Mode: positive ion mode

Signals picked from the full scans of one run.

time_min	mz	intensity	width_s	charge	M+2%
1.01	147.076	2.1e1	5	-	-
1.03	286.940	1.1e1	4	-	-
1.05	177.967	1.3e1	5	-	-
1.08	368.009	1.5e1	7	-	-
1.08	159.952	1.2e1	4	-	-
1.09	138.064	1.1e1	7	-	-
1.09	230.988	1.0e1	5	-	-
1.10	543.145	1.9e1	3	-	-
1.10	395.003	1.4e1	4	-	-
1.10	261.055	1.1e1	4	-	-
1.11	205.958	3.1e1	9	-	-
1.11	185.015	2.4e1	7	-	-
1.11	334.977	2.2e1	3	-	-
1.11	333.963	1.1e1	3	-	-
1.12	321.967	3.8e1	10	-	-
1.12	231.973	1.7e1	5	-	-
1.12	127.040	1.4e1	5	-	-
1.13	219.104	1.0e1	9	-	-
1.14	229.978	1.8e1	3	-	-
1.14	114.968	9.1e0	9	-	-
1.15	177.962	1.0e1	3	-	-
1.17	189.043	9.1e0	3	-	-
1.18	396.036	1.4e1	4	-	-
1.20	495.039	1.2e1	5	-	-
1.20	202.957	1.0e1	5	-	-
1.21	158.969	2.8e1	6	-	-
1.21	139.032	1.0e1	4	-	-
1.22	113.967	2.5e1	13	-	-
1.22	185.011	1.4e1	3	-	-
1.24	130.969	2.0e1	4	-	-
1.24	145.967	1.8e1	5	-	-
1.24	396.046	1.7e1	4	-	-
1.25	158.966	3.8e1	14	-	-
1.25	117.938	1.1e1	8	-	-
1.26	113.969	2.5e1	4	-	-
1.26	128.958	2.5e1	10	-	-
1.26	276.123	9.1e0	3	-	-
1.27	152.060	3.2e1	5	-	-
1.27	306.008	1.0e1	6	-	-
1.27	101.031	9.1e0	5	-	-
1.27	276.132	8.7e0	5	-	-
1.29	101.026	2.6e1	3	-	-
1.29	544.074	9.1e0	3	-	-
1.30	133.059	1.3e1	8	-	-
1.30	155.035	1.2e1	4	-	-
1.31	161.097	4.6e1	4	-	-
1.31	136.065	2.2e1	6	-	-
1.31	130.057	1.4e1	5	-	-
1.31	109.033	1.2e1	3	-	-
1.31	186.961	1.2e1	10	-	-
1.32	124.043	2.0e1	4	-	-
1.33	128.954	2.7e1	10	-	-
1.34	130.971	2.5e1	5	-	-
1.35	141.964	4.2e1	15	-	-
1.36	461.983	1.5e1	2	-	-
1.36	466.987	1.2e1	4	-	-
1.39	222.068	1.9e1	3	-	-
1.39	143.967	1.3e1	6	-	-
1.39	263.023	1.0e1	3	-	-
1.40	145.015	1.8e1	2	-	-
1.40	271.968	1.1e1	7	-	-
1.40	401.960	1.6e1	5	-	-
1.40	129.020	1.1e1	4	-	-
1.41	469.965	1.8e1	4	-	-
1.41	435.963	1.7e1	4	-	-
1.42	191.022	2.0e1	5	-	-
1.42	283.959	1.9e1	5	-	-
1.42	145.018	1.7e1	2	-	-
1.43	141.961	3.9e1	5	-	-
1.43	431.967	2.0e1	7	-	-
1.44	431.959	1.6e1	5	-	-
1.45	123.057	2.5e1	6	-	-
1.46	673.190	3.3e1	2	-	-
1.46	228.052	2.9e1	4	-	-
1.46	320.150	1.3e1	4	-	-
1.46	237.991	1.1e1	4	-	-
1.46	370.989	8.4e0	5	-	-
1.47	116.077	8.1e0	7	-	-
1.48	348.079	2.7e1	4	-	-
1.48	193.039	2.3e1	2	-	-
1.48	322.594	2.2e1	3	-	-
1.48	436.994	2.1e1	3	-	-
1.48	441.990	9.1e0	6	-	-
1.49	391.988	3.3e1	3	-	-
1.49	335.959	2.9e1	3	-	-
1.49	682.917	2.3e1	3	-	-
1.50	147.034	3.8e1	4	-	-
1.50	201.962	3.3e1	6	-	-
1.50	263.962	3.1e1	5	-	-
1.50	442.979	2.7e1	3	-	-
1.51	248.035	2.3e1	5	-	-
1.51	173.966	8.1e0	3	-	-
1.51	229.160	4.2e1	5	-	-
1.51	291.955	1.8e1	3	-	-
1.53	153.040	1.2e1	3	-	-
1.55	256.137	2.4e1	7	-	-
1.56	229.980	9.1e0	3	-	-
1.56	114.971	1.1e1	9	-	-
1.58	130.972	3.3e1	11	-	-
1.58	186.985	9.0e0	4	-	-
